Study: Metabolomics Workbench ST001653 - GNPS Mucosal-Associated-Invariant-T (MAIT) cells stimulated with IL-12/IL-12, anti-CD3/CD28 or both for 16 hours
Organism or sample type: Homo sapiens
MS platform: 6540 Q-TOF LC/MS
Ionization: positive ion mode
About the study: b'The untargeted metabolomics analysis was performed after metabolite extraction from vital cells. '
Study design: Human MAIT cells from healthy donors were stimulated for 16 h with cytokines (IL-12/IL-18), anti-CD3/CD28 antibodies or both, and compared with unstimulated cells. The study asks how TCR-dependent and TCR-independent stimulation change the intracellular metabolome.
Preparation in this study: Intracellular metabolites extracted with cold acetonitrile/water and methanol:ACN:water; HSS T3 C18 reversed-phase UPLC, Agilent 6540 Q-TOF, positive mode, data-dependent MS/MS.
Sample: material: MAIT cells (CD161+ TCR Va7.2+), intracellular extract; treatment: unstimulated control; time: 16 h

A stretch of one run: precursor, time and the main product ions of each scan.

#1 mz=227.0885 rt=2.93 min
80.0488 52
81.9598 100
99.0432 64
112.0768 72
113.9623 59
126.9474 47
157.0396 51
158.9711 83
165.0447 63
194.1355 62

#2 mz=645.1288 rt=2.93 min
209.0079 59
266.9887 50
308.0900 28
338.0485 47
387.0409 57
388.0371 33
516.0864 100
564.8715 48
571.0953 27
627.1320 36

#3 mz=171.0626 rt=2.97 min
71.9283 67
72.0794 41
73.9451 51
83.0486 43
83.9484 37
89.9076 50
90.9025 100
100.9335 57
101.9400 86
114.0232 55

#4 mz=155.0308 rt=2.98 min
63.0014 49
66.9850 29
67.0555 9
69.9862 40
72.9861 100
73.0236 5
82.9810 48
86.0185 21
99.0423 20
108.9975 20

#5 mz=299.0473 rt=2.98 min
86.0639 12
136.0623 22
152.0005 10
155.1469 6
161.0174 100
161.1857 7
206.1485 7
223.0521 13

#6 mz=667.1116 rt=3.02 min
269.9456 25
296.0834 14
328.0521 12
438.0788 13
474.9087 6
536.4053 9
538.0660 20
632.8581 6
649.2184 16
667.1100 100

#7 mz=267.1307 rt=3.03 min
101.0164 100
135.8915 28
136.9310 38
143.0069 65
143.9860 32
167.0016 25
177.0687 38
180.0605 100
205.0134 44
210.1195 39

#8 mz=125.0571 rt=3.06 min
70.9585 15
83.9373 7
84.9357 9
84.9590 100
85.1083 4

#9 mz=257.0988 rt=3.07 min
80.9465 61
86.0213 44
94.0264 100
115.1384 22
137.8533 17
151.0930 97
158.0309 18
197.0506 79
199.0610 26
239.0959 84

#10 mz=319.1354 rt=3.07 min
80.9466 21
107.9906 38
108.0102 9
152.9872 33
170.9964 49
199.0679 41
217.1311 24
236.7873 29
302.2169 16
319.1348 100

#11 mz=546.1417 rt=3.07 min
90.9757 56
101.0160 62
124.0748 39
208.0605 42
255.0438 100
312.9212 59
367.0650 50
445.1502 37
462.0940 95
512.1117 82

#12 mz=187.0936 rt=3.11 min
60.9367 13
84.9594 100
96.9948 7
103.9539 4
143.0281 13
147.0648 11

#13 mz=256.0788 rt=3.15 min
105.0307 58
113.0583 52
133.0498 64
136.0591 75
139.9911 58
183.0720 47
198.8082 92
211.0883 56
211.8519 17
256.0802 100

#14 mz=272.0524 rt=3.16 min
103.0936 100
108.9943 83
113.0075 47
127.0285 30
128.0670 29
136.9498 25
143.9791 47
156.0969 25
159.0043 44
183.0570 45

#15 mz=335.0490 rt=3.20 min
124.0363 44
124.1638 14
130.1195 83
132.8998 21
153.0482 25
164.1041 38
218.8806 27
257.8593 22
320.0948 50
335.0477 100

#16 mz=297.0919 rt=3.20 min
68.0478 41
72.0437 100
85.0104 32
87.0059 23
104.0149 56
106.0297 45
111.0251 66
113.0207 23
157.0302 22
174.0583 18

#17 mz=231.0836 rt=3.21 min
69.0435 38
72.0424 50
98.0579 66
145.0153 27
150.9106 32
154.9736 24
160.0253 45
160.0585 100
173.9040 19
176.9242 24

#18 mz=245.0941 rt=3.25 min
107.0714 100
127.0740 48
127.8842 24
139.0838 36
140.9630 32
160.1066 21
188.8892 18
196.9481 27
203.9075 34
213.0998 18

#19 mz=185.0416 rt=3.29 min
69.0426 19
70.0643 49
82.0661 37
84.9595 49
96.9599 85
96.9953 30
98.9608 100
101.9638 14
138.1125 44
140.9526 16

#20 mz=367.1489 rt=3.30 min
90.9762 70
146.0835 82
159.0931 98
210.9532 86
230.0797 79
231.0033 82
254.0753 100
268.0960 62
271.1042 97
289.1673 58

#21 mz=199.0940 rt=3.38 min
70.9411 65
78.0177 77
84.9600 70
96.9620 100
102.0892 60
112.0755 77
115.9768 60
122.9550 48
140.0240 54
150.9655 44

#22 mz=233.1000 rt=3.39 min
69.0346 77
86.0969 58
103.0964 78
112.1100 42
121.0879 35
147.9290 42
150.9109 59
175.9180 50
215.0863 100
233.0966 39

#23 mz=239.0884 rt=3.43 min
70.0632 57
82.0511 51
84.9584 45
100.0376 84
110.9759 37
139.9844 37
140.9595 53
141.8794 45
180.0857 61
223.1459 100

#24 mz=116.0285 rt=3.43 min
60.9867 62
70.0657 100
70.0900 12
74.9313 24
75.0024 23
88.9800 25
89.9061 52

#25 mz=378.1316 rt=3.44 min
71.0678 58
103.0214 81
111.0263 35
130.0484 100
162.0147 41
179.0512 38
231.0765 53
253.0343 53
262.8311 36
321.0660 32

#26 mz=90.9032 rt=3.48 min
60.9848 100
61.0142 6
61.0221 5
78.9973 55
79.0353 7
79.9381 4

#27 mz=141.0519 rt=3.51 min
60.9856 54
72.9360 17
73.9362 7
78.9967 19
88.9916 21
97.9686 100
98.9626 17
100.9318 27

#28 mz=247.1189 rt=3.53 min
72.0813 52
84.9578 85
131.8342 15
146.9648 68
164.0107 52
190.9297 40
195.0288 23
198.9328 55
215.0863 100
215.1157 16

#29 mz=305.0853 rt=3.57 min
70.0660 13
77.9619 12
104.0713 9
166.8635 11
172.9180 4
173.0416 100
173.0780 8
174.0460 16

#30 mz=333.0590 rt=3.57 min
115.0347 17
128.1050 43
160.9452 27
164.1053 28
218.0495 20
239.0846 27
240.1340 34
244.1176 18
261.1938 16
333.0570 100

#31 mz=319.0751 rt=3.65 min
102.0568 4
118.0847 6
160.0441 3
160.1071 6
169.0961 4
176.0900 3
195.0415 3
201.8757 4
218.9894 5
319.0744 100

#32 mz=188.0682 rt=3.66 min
61.0885 18
72.9355 100
102.9510 54
123.0885 19
123.0998 8
124.9902 83
125.0184 9
128.9409 41
147.0215 58
171.0644 37

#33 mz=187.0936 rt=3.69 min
79.0552 94
83.0707 100
98.0567 80
99.0392 78
101.9644 55
102.9451 36
108.0431 44
116.9616 52
145.9117 51
187.0912 84

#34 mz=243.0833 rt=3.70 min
109.0235 36
115.0344 49
116.0365 18
120.9871 33
127.0209 18
151.0366 72
179.0654 17
184.1522 39
225.1557 26
243.0835 100

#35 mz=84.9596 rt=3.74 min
84.9606 100

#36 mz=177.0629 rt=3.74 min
72.0464 40
83.0841 100
108.0795 25
118.0623 36
120.9531 91
136.0737 48
136.9287 40
138.9631 60
139.0076 34
148.0805 52

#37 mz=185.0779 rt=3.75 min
77.0359 45
94.0638 26
96.9588 32
97.9669 40
98.9593 75
99.9696 100
101.9640 34
104.9570 89
106.9461 75
146.9399 15

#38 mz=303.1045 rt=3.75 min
74.0597 35
85.0302 34
123.0111 27
159.0252 23
167.0022 100
168.0035 35
191.1046 26
215.8603 19
273.0899 28
303.1000 38

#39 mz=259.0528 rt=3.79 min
67.0526 14
111.0116 13
123.0110 55
129.8809 13
130.9999 31
140.9180 17
156.0986 16
166.0032 18
167.0010 100
197.0197 18

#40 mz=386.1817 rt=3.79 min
120.0807 100
121.0821 22
123.0128 12
130.0473 10
142.0479 11
166.0846 42
166.9986 13
186.0965 10
259.9107 14
361.7112 24

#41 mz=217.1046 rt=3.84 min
72.9353 36
97.9893 39
99.9567 81
109.0773 33
110.0830 100
116.9191 37
118.0844 47
129.8797 49
130.0469 43
180.9199 37

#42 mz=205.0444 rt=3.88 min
62.9807 100
63.0142 4
96.0696 10
103.0127 42
119.0551 18
123.8748 29
143.0445 10
145.0301 4
147.0029 8
164.8997 5

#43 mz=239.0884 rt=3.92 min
95.0165 100
96.9969 24
101.0684 40
108.0809 35
109.0229 22
109.9893 33
118.0569 44
125.0202 27
139.0055 72
239.0852 21

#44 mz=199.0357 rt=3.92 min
72.9361 61
81.9498 48
82.0522 32
96.9966 82
102.0924 43
112.9892 42
122.9741 100
125.0943 41
129.9669 40
137.0238 44

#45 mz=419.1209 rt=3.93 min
167.0002 75
225.0399 53
234.0070 23
241.1183 22
245.0320 18
247.0068 28
259.0473 100
260.9383 22
327.0727 31
344.8503 33

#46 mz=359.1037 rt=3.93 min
80.9444 21
96.9953 39
136.0566 26
139.0016 14
155.0368 100
156.0424 14
199.0269 19
226.9999 13
243.0124 18
258.9289 13

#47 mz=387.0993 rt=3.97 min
62.9821 40
136.0607 15
145.0209 27
147.0011 43
168.9836 26
175.1055 21
197.0879 24
205.0437 100
206.0455 29
225.8624 25

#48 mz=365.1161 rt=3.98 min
103.0129 100
144.0995 85
178.0711 47
183.0449 62
187.0300 66
205.0430 66
206.0446 47
237.9398 60
305.0854 41
351.1725 48

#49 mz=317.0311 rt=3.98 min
70.9567 41
96.9566 67
112.9686 100
130.9746 34
138.9447 52
152.0662 34
154.9787 36
156.9756 67
171.0100 80
196.9884 64

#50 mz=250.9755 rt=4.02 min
68.9814 100
69.0672 53
86.0584 44
105.0756 66
107.9643 44
111.0560 80
138.9627 52
177.1088 36
232.8257 57
237.0275 52

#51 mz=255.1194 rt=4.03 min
97.9904 81
109.0115 50
112.9671 100
113.9615 46
129.0482 61
138.0106 45
140.9588 37
176.1050 45
208.9792 68
255.1174 49

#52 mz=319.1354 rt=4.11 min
131.9326 6
180.8808 3
216.0992 10
218.0792 7
249.0833 7
256.9930 10
263.1367 7
263.1995 5
276.1286 7
319.1359 100

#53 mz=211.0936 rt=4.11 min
68.0475 66
92.9639 90
98.9510 51
121.0997 37
124.9883 100
127.9336 31
150.0877 46
152.9868 82
155.0813 39
168.9711 37

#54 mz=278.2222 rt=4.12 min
71.0372 55
72.9352 61
84.0778 100
132.0863 69
137.0835 27
191.1240 73
205.1426 82
235.1746 36
237.8354 38
240.0573 41

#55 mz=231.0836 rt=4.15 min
84.9583 28
97.9667 24
111.9598 43
136.9286 22
173.0683 48
177.2219 15
189.9723 14
215.0883 100
224.8328 27
231.0813 52

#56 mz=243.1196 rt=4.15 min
85.9515 8
96.9953 52
115.0346 6
116.9606 29
118.9178 21
120.1033 5
136.0033 5
218.0283 4
225.2380 5
243.1202 100

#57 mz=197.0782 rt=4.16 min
72.9358 59
72.9528 8
87.9582 34
96.9613 100
102.9447 77
114.1465 23
117.9330 30
138.9212 14
138.9615 91
183.0982 46

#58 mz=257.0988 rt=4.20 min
77.0154 94
97.9798 42
102.0876 32
129.9696 28
159.0662 69
175.1205 81
183.9440 63
198.9287 63
207.1079 81
257.0967 100

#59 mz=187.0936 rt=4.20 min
72.9364 96
86.0965 100
100.9564 49
101.9615 37
102.9551 42
121.0891 8
132.9054 43
152.9817 35
182.9388 18
184.1599 7

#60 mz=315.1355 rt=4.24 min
97.0662 17
103.0929 16
144.9927 31
145.9981 26
160.0383 14
174.0194 36
230.0893 27
233.0531 15
256.0976 100
256.8514 21

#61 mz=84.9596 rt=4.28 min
84.9591 100

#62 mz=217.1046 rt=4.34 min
70.9586 46
83.0506 46
98.9111 37
105.1449 41
110.0827 100
132.9425 41
135.8711 47
136.9167 49
136.9311 51
154.0246 52

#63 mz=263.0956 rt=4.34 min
84.9583 100
111.0647 93
132.0781 53
160.8374 30
162.9394 30
188.9019 63
219.0322 55
221.1539 45
233.0795 57
263.0937 95

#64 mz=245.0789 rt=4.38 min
99.0537 65
101.0193 65
121.8769 100
144.9138 71
156.8654 54
160.8896 99
184.0899 62
188.9025 56
188.9280 90
211.0836 46

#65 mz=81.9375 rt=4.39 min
76.4871 67
76.5189 4
79.9413 22
80.3130 7
81.9362 100

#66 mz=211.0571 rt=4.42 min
92.9662 100
96.0688 26
111.0884 27
120.8745 30
122.9710 23
126.0372 44
131.9017 25
138.9638 53
141.9092 47
193.1319 36

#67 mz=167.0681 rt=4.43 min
77.0398 12
81.9505 23
84.9596 100
85.0791 4
86.0227 5
94.9596 7
96.9470 8
104.0545 7

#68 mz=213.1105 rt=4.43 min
81.9486 80
103.9096 47
104.9484 52
109.0646 48
112.0737 100
123.9202 58
131.9077 52
131.9295 52
135.0919 75
213.1077 74

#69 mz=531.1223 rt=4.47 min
90.9763 29
177.0325 35
224.0390 100
387.7622 25
435.9478 17
455.6908 20
456.0806 27
457.0896 43
458.0889 21
468.7554 30

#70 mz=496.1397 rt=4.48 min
80.9468 47
153.0337 64
199.0690 38
211.0149 62
230.8869 100
264.0735 41
300.1292 43
349.1287 80
351.7991 87
378.0787 40

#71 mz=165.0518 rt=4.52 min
82.0637 6
84.9597 100
108.0547 6
111.9809 7
116.9925 6
120.0794 28
125.9104 7

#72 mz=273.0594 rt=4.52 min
80.9462 13
82.9441 24
113.1083 14
126.9694 25
159.0273 100
160.0296 21
195.8868 20
200.8521 18
257.0990 20
258.9756 9

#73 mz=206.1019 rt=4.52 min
98.9749 92
111.0396 30
119.0572 91
123.0037 43
149.9030 67
163.1210 53
165.0748 75
166.0851 100
166.9585 35
171.8142 35

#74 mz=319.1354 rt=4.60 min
111.0534 21
125.0052 44
129.0486 17
149.8618 18
157.8741 16
203.0303 30
228.1190 15
275.7776 10
307.9595 16
319.1346 100

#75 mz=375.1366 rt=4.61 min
152.0677 89
177.9449 32
185.0392 100
185.7765 7
190.0371 23
245.7404 13
311.8312 23
312.8454 14
315.1031 37
316.8345 29

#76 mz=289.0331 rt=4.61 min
74.9311 57
112.0038 60
116.9270 55
137.0938 100
162.0214 29
174.9857 32
184.0144 66
213.2059 24
217.8564 48
254.9323 69

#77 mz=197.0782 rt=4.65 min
74.9731 54
81.0001 88
85.0646 61
96.9606 54
108.0442 55
127.9025 38
135.8725 36
138.9643 100
138.9871 16
151.1207 35

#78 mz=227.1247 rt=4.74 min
84.9599 29
98.9901 17
113.0601 48
134.0924 20
137.9634 26
138.9599 43
140.1252 32
167.1090 17
175.9177 32
227.1223 100

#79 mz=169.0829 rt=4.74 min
88.9073 100
88.9515 23
88.9781 44
89.9387 54
90.9026 23
96.0683 33
122.9692 31
131.9276 31
138.9471 32
152.9767 18

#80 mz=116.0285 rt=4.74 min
65.0375 61
67.0531 98
67.0907 9
70.0633 100
70.0993 6
72.9345 29
90.9019 71
90.9272 5
90.9467 4

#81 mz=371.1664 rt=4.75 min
114.0915 28
124.0560 13
153.0194 13
184.1283 23
197.0110 9
197.0760 100
198.9009 30
252.8141 37
258.0953 19
353.2661 12

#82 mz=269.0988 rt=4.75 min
83.0603 79
84.9576 61
97.9664 72
124.9367 77
134.9268 57
141.0712 23
151.8899 63
156.8886 100
227.8671 60
230.8841 25

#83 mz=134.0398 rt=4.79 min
60.9865 50
75.0005 48
88.0119 22
92.8995 100
92.9386 6
118.9190 45

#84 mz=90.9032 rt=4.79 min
60.1450 20
60.9856 100
77.5302 5

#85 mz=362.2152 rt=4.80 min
83.0847 82
98.9755 39
136.0602 100
242.7983 96
244.1207 57
262.1244 54
305.7680 69
309.2963 23
325.9161 30
362.2174 54

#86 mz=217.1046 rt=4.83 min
60.0436 30
85.9446 19
87.0428 60
100.9286 17
102.9404 15
126.9438 15
136.9281 42
142.1219 100
177.9819 21
178.9052 40

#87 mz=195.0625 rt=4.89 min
76.0188 51
91.0522 52
92.9657 100
121.0743 56
124.0753 41
129.9206 80
134.9184 49
148.0736 45
148.9636 24
158.9725 21

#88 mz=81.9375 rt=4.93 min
81.9368 100
81.9779 13
82.0011 3
82.3101 8

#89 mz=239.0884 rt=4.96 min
96.9398 44
113.9628 44
134.8934 100
172.8601 84
176.1032 30
186.1111 35
193.1056 32
197.8724 29
204.9021 47
224.0860 41

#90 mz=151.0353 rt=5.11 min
68.9818 65
70.9804 86
74.9380 100
74.9621 10
74.9815 5
84.0289 72
92.9885 18
104.9559 42
106.8742 26
110.0779 22

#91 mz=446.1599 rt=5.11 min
107.0193 16
162.0199 79
189.2188 19
250.0210 16
294.7989 34
344.0199 35
348.7417 100
353.9814 55
358.9581 41
431.3303 42

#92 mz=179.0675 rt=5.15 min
84.9615 65
95.9728 39
97.9680 93
114.9503 73
120.9526 100
132.9476 44
134.8909 49
138.0534 38
138.9619 47
140.9509 58

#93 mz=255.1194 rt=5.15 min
87.0425 100
106.9901 44
107.9391 65
119.0476 74
123.0524 42
166.0818 40
174.8557 75
193.0122 50
198.9272 69
240.0652 77

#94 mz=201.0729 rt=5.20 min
62.0592 22
85.0121 23
97.9441 21
102.0903 100
121.8767 60
125.0568 7
127.9351 17
138.9623 59
139.0018 6
145.8118 9

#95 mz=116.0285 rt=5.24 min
74.9299 63
74.9511 5
75.0012 100
86.0173 47
98.9662 15

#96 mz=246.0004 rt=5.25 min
69.0686 100
114.0545 87
132.0265 89
144.9128 55
145.1055 68
160.8941 87
163.9775 60
169.9915 59
204.0030 66
229.8714 98

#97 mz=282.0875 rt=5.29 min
80.9461 68
144.9346 57
160.9880 100
174.9658 53
183.8852 58
199.0483 58
200.8582 58
242.9198 94
249.0425 54
267.1443 76

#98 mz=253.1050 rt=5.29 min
84.9603 39
130.0372 40
136.9281 56
138.0638 34
169.1374 30
176.9247 44
208.9817 57
210.0967 54
218.8901 31
253.1039 100

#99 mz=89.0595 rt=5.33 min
61.5818 12
65.1505 19
76.8062 22
81.9357 100
82.2912 32

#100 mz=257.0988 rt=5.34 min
84.9582 66
88.0352 100
98.0950 57
105.0679 48
171.0986 45
195.0939 45
198.9296 63
199.9346 51
200.0379 44
219.8723 56

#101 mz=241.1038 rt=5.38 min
72.9380 28
135.0105 35
142.0686 14
144.0987 16
165.0188 22
172.8616 49
172.8860 8
173.8513 8
178.9006 100
241.1032 41

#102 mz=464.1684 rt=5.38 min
97.0651 72
139.0378 53
139.0753 100
179.0452 65
215.0468 42
216.0801 32
317.1137 23
338.1296 22
401.8502 38
406.7802 27

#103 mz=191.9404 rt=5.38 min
89.0592 100
100.9267 13
120.9495 13
122.9655 16
129.8990 17
132.9019 25
135.0439 12
150.9166 12
152.9010 29
159.0893 16

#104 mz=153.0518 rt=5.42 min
68.9311 34
70.9573 41
84.0794 100
84.1065 10
104.9573 47
104.9862 6
112.0750 42
122.9681 19
131.0126 11

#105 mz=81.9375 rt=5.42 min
64.5590 5
81.9363 100

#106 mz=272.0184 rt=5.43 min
60.0548 87
84.0542 58
99.0446 88
117.0529 100
127.0728 41
130.0612 78
156.8916 34
212.0729 57
238.8408 13
239.1424 10

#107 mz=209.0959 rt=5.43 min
89.0574 100
96.9934 47
121.9519 18
122.9665 64
131.8943 48
133.9110 27
152.9784 50
153.0351 16
171.0201 70
193.0274 20

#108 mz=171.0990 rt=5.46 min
71.9303 23
86.9528 15
90.9031 100
91.9035 30
96.9594 50
97.9677 17
100.9323 39
112.9555 20
113.0171 22
120.9526 15

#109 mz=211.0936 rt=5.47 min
85.9468 33
88.9064 34
98.9912 55
110.0984 27
111.0889 60
132.9590 7
136.0782 18
136.1114 100
136.1433 6
163.9188 100

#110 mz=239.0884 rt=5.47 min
72.9360 68
88.9778 78
92.0460 39
107.0090 19
109.0721 100
155.8905 9
172.1327 56
172.8600 31
179.9830 52
193.8656 86

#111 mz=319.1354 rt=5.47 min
88.0742 14
97.0276 18
141.0176 12
194.9533 21
196.9311 20
232.8636 13
236.8305 17
238.8252 23
283.9604 11
319.1357 100

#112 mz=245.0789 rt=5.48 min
67.0174 30
84.0795 76
86.0250 100
95.0602 53
132.8839 31
154.0860 36
159.0310 33
160.1107 25
183.0301 45
188.0368 48

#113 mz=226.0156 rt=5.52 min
70.9567 52
82.9441 23
98.9597 19
112.9684 100
123.0791 10
138.9649 11
140.9994 24
141.9836 12
141.9987 18
190.8509 16

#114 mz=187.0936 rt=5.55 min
60.9384 78
82.0117 20
100.9573 39
101.9630 86
102.9533 83
109.9649 46
123.0402 57
126.9488 64
144.9286 77
187.0927 100

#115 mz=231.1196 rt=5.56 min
84.9589 37
93.9751 59
111.0404 37
150.9133 47
151.0045 49
156.9573 100
165.1034 40
173.0782 76
176.9627 42
231.1197 78

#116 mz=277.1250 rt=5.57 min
81.0435 93
130.0656 100
130.0758 99
147.9112 63
150.0987 43
150.9737 62
164.1078 39
194.8387 41
233.0684 49
277.1220 77

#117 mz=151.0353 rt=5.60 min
60.9855 21
66.0186 100
67.9427 6
68.0166 43
68.9811 14
70.9799 97
78.9923 8
108.0801 44
110.0070 75
110.0558 5

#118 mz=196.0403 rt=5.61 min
83.0155 65
85.9448 60
92.9622 88
99.0295 100
108.9597 74
111.0791 47
123.0422 60
137.0953 92
138.9534 47
150.9301 46
